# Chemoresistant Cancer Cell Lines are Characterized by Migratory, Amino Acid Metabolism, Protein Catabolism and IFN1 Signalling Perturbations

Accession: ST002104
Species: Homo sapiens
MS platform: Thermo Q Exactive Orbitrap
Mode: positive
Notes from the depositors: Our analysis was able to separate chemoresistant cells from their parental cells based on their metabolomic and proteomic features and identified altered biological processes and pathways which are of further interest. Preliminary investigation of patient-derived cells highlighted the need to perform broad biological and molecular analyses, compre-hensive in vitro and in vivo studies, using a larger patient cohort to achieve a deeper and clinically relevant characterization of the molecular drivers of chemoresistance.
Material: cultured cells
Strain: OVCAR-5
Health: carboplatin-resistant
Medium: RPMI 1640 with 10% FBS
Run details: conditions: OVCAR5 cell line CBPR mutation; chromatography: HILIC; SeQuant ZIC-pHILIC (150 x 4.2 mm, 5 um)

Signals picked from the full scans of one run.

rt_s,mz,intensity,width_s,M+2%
668,102.0551,1.5e6,13,-
668,150.0422,1.2e6,7,-
668,150.1062,1.0e6,15,-
668,261.0183,9.1e5,16,-
669,138.0487,3.1e6,14,-
669,259.0203,1.8e6,16,-
669,109.0634,6.7e5,16,-
670,150.0682,2.3e6,8,-
670,153.0576,9.9e5,13,-
670,227.1873,6.1e5,7,-
671,331.2538,1.3e6,24,-
671,170.1175,1.2e6,12,-
671,212.1227,1.0e6,16,-
671,195.1221,8.0e5,47,-
672,155.0688,9.4e5,14,-
672,383.2173,9.4e5,50,-
672,212.0680,7.6e5,6,-
672,123.9549,7.5e5,29,-
672,150.0834,6.3e5,7,-
672,193.0951,5.6e5,7,-
672,212.1774,6.3e5,16,-
674,138.0550,2.6e6,15,-
674,144.9379,1.0e6,19,-
674,233.9274,6.9e5,6,-
676,191.0551,1.4e6,13,-
676,128.0708,7.0e5,36,-
676,114.0915,6.4e5,19,-
677,227.0791,2.3e6,16,-
677,236.0726,1.5e6,30,-
677,416.1849,1.5e6,15,-
677,276.1957,1.3e6,81,-
677,95.0605,1.1e6,57,-
677,429.2162,1.1e6,15,-
677,227.1137,8.2e5,27,-
677,205.1379,7.1e5,14,-
677,279.1588,5.9e5,10,-
677,192.1295,5.7e5,21,-
678,144.9666,1.7e6,10,-
678,212.0674,1.1e6,9,-
678,149.0233,8.5e5,58,-
678,212.1741,7.0e5,11,-
678,261.1441,6.9e5,12,-
678,127.0727,6.5e5,10,-
679,199.1011,1.3e6,16,-
679,380.1344,1.2e6,22,-
679,157.0609,1.2e6,35,-
679,308.0452,1.1e6,11,-
679,416.1597,8.3e5,21,-
680,325.8488,3.0e6,65,-
680,132.9647,1.6e6,90,-
680,378.1327,9.9e5,19,-
680,321.0763,9.9e5,15,-
680,187.1078,9.2e5,19,-
680,186.1123,6.9e5,13,-
680,244.8783,6.7e5,22,-
680,322.8671,5.7e5,19,-
680,243.0530,5.4e5,15,-
681,239.1390,5.8e5,46,-
681,156.0873,5.6e5,13,-
681,216.1218,5.4e5,20,-
682,195.1347,2.5e6,17,-
682,203.1393,1.9e6,11,-
682,227.6771,1.7e6,25,-
682,199.0635,1.3e6,12,-
682,118.0652,8.5e5,13,-
682,88.0757,7.7e5,44,-
682,144.0809,7.5e5,14,-
682,424.7414,6.1e5,8,-
682,104.0707,3.4e6,33,-
682,217.1236,2.6e6,16,-
682,235.0808,2.3e6,64,-
682,240.1100,1.7e6,16,-
682,238.9146,1.1e6,70,-
682,146.9609,9.6e5,5,-
682,697.9933,8.6e5,12,-
682,146.0601,8.2e5,13,-
682,455.1676,6.9e5,7,-
682,402.1166,6.8e5,35,-
682,422.2179,6.4e5,11,-
683,244.0790,2.9e6,15,-
683,172.1333,1.9e6,13,-
683,349.7662,8.5e5,39,-
684,277.2293,6.5e5,15,-
684,134.0812,5.9e5,13,-
684,235.9375,5.8e5,7,-
684,227.1874,5.7e5,7,-
685,144.9941,3.0e6,100,-
685,194.1176,3.0e6,61,-
685,212.1162,1.9e6,77,-
685,146.9925,1.2e6,41,-
685,366.0961,1.0e6,17,-
685,400.2438,1.0e6,42,-
685,229.1811,7.6e5,36,-
685,159.0916,6.9e5,16,-
686,222.0973,3.4e6,14,-
686,257.1500,1.0e6,43,-
686,186.0762,1.0e6,15,-
686,175.0715,7.7e5,29,-
686,315.0432,6.9e5,34,-
686,310.0437,5.9e5,11,-
688,144.9600,1.4e6,7,-
688,212.0562,8.4e5,6,-
688,146.9571,6.2e5,15,-
688,250.1186,5.8e5,23,-
688,462.3502,5.8e5,31,-
689,194.0483,2.6e6,29,-
689,225.1315,8.7e5,11,-
690,212.1121,1.5e6,32,-
690,146.9897,1.3e6,33,-
690,144.9353,1.2e6,67,-
690,209.1650,5.7e5,17,-
691,212.0615,1.7e6,28,-
691,145.0062,1.3e6,6,-
691,210.8990,1.1e6,35,-
691,331.8131,5.7e5,7,-
691,147.0044,5.5e5,4,-
692,161.0920,6.2e5,17,-
692,276.7277,1.3e6,83,-
692,146.9645,5.5e5,13,-
693,145.0020,2.1e6,13,-
693,212.1344,1.2e6,10,-
693,147.0002,1.0e6,23,-
693,422.7443,7.7e5,15,-
694,144.9374,1.0e6,5,-
695,238.9911,8.8e5,14,-
695,333.8114,7.7e5,5,-
695,335.8094,6.1e5,12,-
696,291.0319,8.8e5,43,-
697,244.0925,1.1e6,15,-
697,351.2501,7.5e5,37,-
697,168.0689,5.8e5,26,-
698,119.0163,3.0e6,14,-
698,136.0427,1.4e6,10,-
698,162.1127,1.1e6,15,-
698,171.1490,5.9e5,15,-
698,147.0032,5.8e5,8,-
699,144.9342,6.7e5,6,-
700,127.0503,1.6e6,17,-
701,275.0906,2.5e6,8,-
701,237.0868,5.7e5,16,-
701,256.1144,5.6e5,13,-
702,253.1090,9.6e5,8,-
702,270.1351,2.6e6,8,-
702,164.0919,2.2e6,34,-
702,145.0472,2.0e6,13,-
702,249.0208,1.2e6,14,-
702,145.0273,8.2e5,15,-
702,144.1022,7.2e5,21,-
702,269.1387,6.0e5,8,-
703,244.0655,8.7e5,15,-
703,288.2030,6.0e5,17,-
704,274.0942,7.7e5,12,-
704,413.2882,7.5e5,56,-
704,144.9388,5.9e5,9,-
704,186.1241,5.8e5,55,-
706,212.1291,1.5e6,5,-
709,204.0301,1.2e6,21,-
709,305.2286,7.8e5,18,-
709,701.4928,6.9e5,15,-
709,212.1745,5.5e5,10,-
711,245.0769,1.2e6,9,-
711,173.0421,7.1e5,24,-
712,478.1468,1.3e6,11,-
712,147.0030,8.8e5,14,-
712,144.9349,7.5e5,12,-
713,169.0474,2.0e6,34,-
713,101.0598,9.7e5,30,-
714,293.0287,5.6e5,32,-
716,146.9591,6.8e5,6,-
717,337.0870,2.2e6,41,-
717,198.0893,7.5e5,17,-
719,191.0290,2.1e6,47,-
719,143.0816,1.2e6,14,-
719,250.1186,5.5e5,22,-
720,203.1392,1.6e6,14,-
721,217.0684,1.0e6,22,-
721,760.5820,5.4e5,22,-
722,118.1009,2.6e6,13,-
722,145.0048,1.9e6,3,-
722,212.1347,1.4e6,8,-
722,118.0512,6.6e5,15,-
723,245.1497,5.9e5,15,-
724,118.1195,9.8e5,9,-
725,156.1021,2.0e6,13,-
725,221.0347,1.7e6,12,-
725,146.0813,7.2e5,8,-
725,359.0688,6.3e5,24,-
725,350.1011,5.8e5,14,-
725,309.9673,5.7e5,7,-
726,119.0834,1.4e6,8,-
726,279.1011,6.4e5,11,-
726,232.1906,5.4e5,59,-
727,144.9599,2.4e6,5,-
727,145.0009,2.0e6,9,-
727,164.9815,1.1e6,25,-
727,344.2545,9.7e5,15,-
727,144.9375,8.7e5,13,-
727,146.9992,8.6e5,11,-
727,335.1878,8.1e5,11,-
727,223.0326,7.7e5,10,-
727,296.0787,6.4e5,5,-
727,227.1873,5.9e5,15,-
728,118.1036,2.1e6,6,-
728,145.0048,1.7e6,16,-
728,212.1122,1.2e6,18,-
728,123.0968,1.1e6,13,-
728,257.0745,1.1e6,14,-
728,123.0554,1.0e6,24,-
728,241.1545,1.0e6,20,-
728,570.4218,7.3e5,8,-
729,130.9666,3.4e6,108,-
729,172.1333,2.1e6,15,-
729,118.0723,2.1e6,11,-
729,212.0785,2.1e6,73,-
729,115.0504,2.0e6,12,-
729,212.0614,1.4e6,9,-
729,159.1130,1.0e6,15,-
729,207.0192,7.9e5,7,-
729,212.1777,6.7e5,15,-
729,237.9233,5.9e5,6,-
729,147.0034,5.9e5,5,-
730,529.1491,6.0e5,15,-
731,278.1236,1.8e6,14,-
731,145.0270,9.9e5,18,-
731,252.0481,5.5e5,20,-
732,201.5758,2.9e6,15,-
732,171.0960,1.1e6,20,-
732,145.0301,7.6e5,10,-
733,203.0529,1.0e6,14,-
733,331.2534,8.8e5,13,-
733,182.0925,8.3e5,10,-
734,156.0769,6.1e5,31,-
735,144.9625,2.9e6,5,-
735,144.9978,1.6e6,6,-
735,950.8235,1.6e6,7,-
735,144.1020,1.5e6,8,-
735,146.9602,1.3e6,5,-
735,146.1652,1.3e6,11,-
735,349.7659,7.2e5,44,-
735,100.1122,5.8e5,6,-
736,116.0855,2.0e6,6,-
736,160.0968,1.0e6,14,-
736,322.8672,6.4e5,24,-
737,256.0813,9.5e5,6,-
737,324.8257,8.6e5,5,-
738,212.8972,9.4e5,18,-
739,285.2413,1.0e6,6,-
739,311.9481,9.4e5,6,-
741,445.1649,2.0e6,31,-
741,229.1545,1.6e6,14,-
741,207.0016,1.1e6,10,-
742,309.9498,2.9e6,18,-
742,523.1752,1.7e6,9,-
743,408.1106,2.7e6,11,-
743,483.2417,2.4e6,8,-
743,545.1569,2.3e6,8,-
743,160.0345,1.5e6,13,-
744,701.4924,1.8e6,16,-
744,429.0920,1.3e6,8,-
744,525.1722,1.2e6,5,-
744,432.0897,8.5e5,7,-
744,92.0583,8.0e5,35,-
745,307.9516,3.4e6,18,-
745,475.3254,2.7e6,17,-
745,410.1077,2.3e6,9,-
745,205.0034,2.2e6,12,-
745,430.0928,2.0e6,11,-
745,488.2962,1.7e6,16,-
745,412.1057,1.6e6,9,-
745,198.0892,1.5e6,10,-
745,526.1176,1.0e6,8,-
746,157.0973,3.4e6,16,-
746,121.0812,2.1e6,17,-
746,522.1743,1.8e6,11,-
746,547.1533,1.0e6,6,-
747,237.1477,3.3e6,12,-
747,568.4068,1.7e6,16,-
748,116.0918,2.6e6,13,-
750,116.7048,1.6e6,5,-
751,115.4411,1.5e6,15,-
751,144.9664,1.1e6,8,-
752,147.0650,2.0e6,11,-
752,950.8154,9.6e5,9,-
754,133.0607,3.3e6,10,-
754,191.0291,2.1e6,15,-
754,129.0548,1.7e6,13,-
754,951.0389,1.1e6,18,-
755,115.0504,1.4e6,13,-
757,337.0869,1.8e6,11,-
758,359.0685,7.5e5,5,-
758,383.2176,7.3e5,56,-
758,90.0914,6.9e5,15,-
758,89.1075,6.4e5,6,-
758,164.0920,6.4e5,7,-
760,574.0936,8.6e5,9,-
760,331.2540,8.3e5,10,-
760,162.0583,7.7e5,11,-
760,151.8616,6.8e5,61,-
760,186.1240,5.8e5,9,-
760,323.8506,2.0e6,9,-
760,387.2486,1.2e6,26,-
760,161.0922,1.2e6,14,-
760,288.2533,1.1e6,74,-
760,119.0896,9.2e5,19,-
760,380.1344,9.1e5,5,-
760,332.5616,8.6e5,13,-
760,1069.9188,6.0e5,6,-
760,100.1121,6.0e5,32,-
760,262.1285,5.7e5,9,-
761,327.8464,1.4e6,15,-
761,285.8169,1.3e6,51,-
761,163.1098,1.1e6,15,-
761,212.8971,1.1e6,9,-
761,170.1000,7.8e5,8,-
761,212.1223,7.3e5,14,-
762,164.9815,1.2e6,60,-
762,322.8671,6.3e5,23,-
763,257.1504,1.4e6,14,-
763,314.0844,1.0e6,24,-
763,130.1591,7.3e5,66,-
763,255.1007,6.9e5,12,-
763,324.8657,6.0e5,34,-
764,308.0910,5.9e5,9,-
765,205.1184,1.1e6,12,-
766,274.0918,1.9e6,18,-
766,413.2886,8.4e5,25,-
766,416.7792,7.0e5,8,-
767,134.0813,1.6e6,15,-
767,175.1187,1.1e6,23,-
767,95.0604,9.2e5,16,-
767,319.1686,7.0e5,11,-
767,229.1813,7.0e5,58,-
767,506.7079,6.2e5,10,-
767,232.1908,6.0e5,15,-
768,385.1296,1.4e6,16,-
768,276.7277,1.3e6,22,-
768,145.0264,1.1e6,60,-
768,88.0757,9.1e5,27,-
768,213.1326,6.3e5,15,-
768,146.9647,5.9e5,8,-
769,250.0509,3.6e6,32,-
769,171.0960,2.9e6,19,-
769,204.0631,2.7e6,13,-
769,344.0909,1.9e6,12,-
769,950.9284,1.5e6,17,-
769,145.0995,1.0e6,15,-
769,349.7658,7.9e5,13,-
769,322.8275,7.0e5,34,-
769,128.0708,6.4e5,63,-
769,287.0282,6.3e5,12,-
769,275.2280,6.2e5,10,-
770,137.0792,1.5e6,12,-
770,153.0758,1.3e6,11,-
770,208.1182,9.4e5,23,-
770,212.1121,9.0e5,15,-
770,226.0449,2.5e6,18,-
770,182.0679,1.1e6,7,-
770,195.1224,8.4e5,41,-
771,174.0851,1.6e6,15,-
771,363.1547,1.5e6,12,-
771,223.1075,5.8e5,15,-
771,182.1154,5.5e5,5,-
772,119.0493,2.8e6,17,-
772,147.0440,2.6e6,12,-
772,146.9926,1.4e6,60,-
772,145.0295,1.2e6,57,-
772,400.2439,8.3e5,35,-
772,104.9590,6.5e5,28,-
772,246.8765,5.6e5,25,-
772,225.1315,5.4e5,4,-
773,132.9647,1.9e6,79,-
773,394.1719,1.1e6,14,-
773,145.0071,1.0e6,14,-
773,386.1452,1.0e6,18,-
773,147.0270,6.2e5,50,-
774,144.9601,1.9e6,8,-
774,273.0407,1.0e6,27,-
774,149.0230,8.0e5,31,-
774,118.0653,7.2e5,17,-
774,186.1242,6.9e5,12,-
774,183.0778,6.8e5,18,-
774,375.2389,6.2e5,35,-
774,217.1073,5.8e5,7,-
774,114.0916,5.7e5,14,-
775,202.0825,2.4e6,14,-
775,341.7637,2.0e6,86,-
775,147.9776,1.6e6,175,-
775,285.0298,1.4e6,17,-
775,144.9357,1.0e6,26,-
775,951.2632,8.3e5,9,-
775,414.7809,8.2e5,26,-
775,227.1874,6.9e5,26,-
775,209.1651,6.0e5,10,-
775,107.0491,5.7e5,12,-
775,235.8884,5.5e5,10,-
776,197.0897,1.9e6,15,-
776,146.9683,1.4e6,57,-
776,194.0846,9.7e5,43,-
776,170.0484,9.4e5,23,-
776,212.1290,8.7e5,8,-
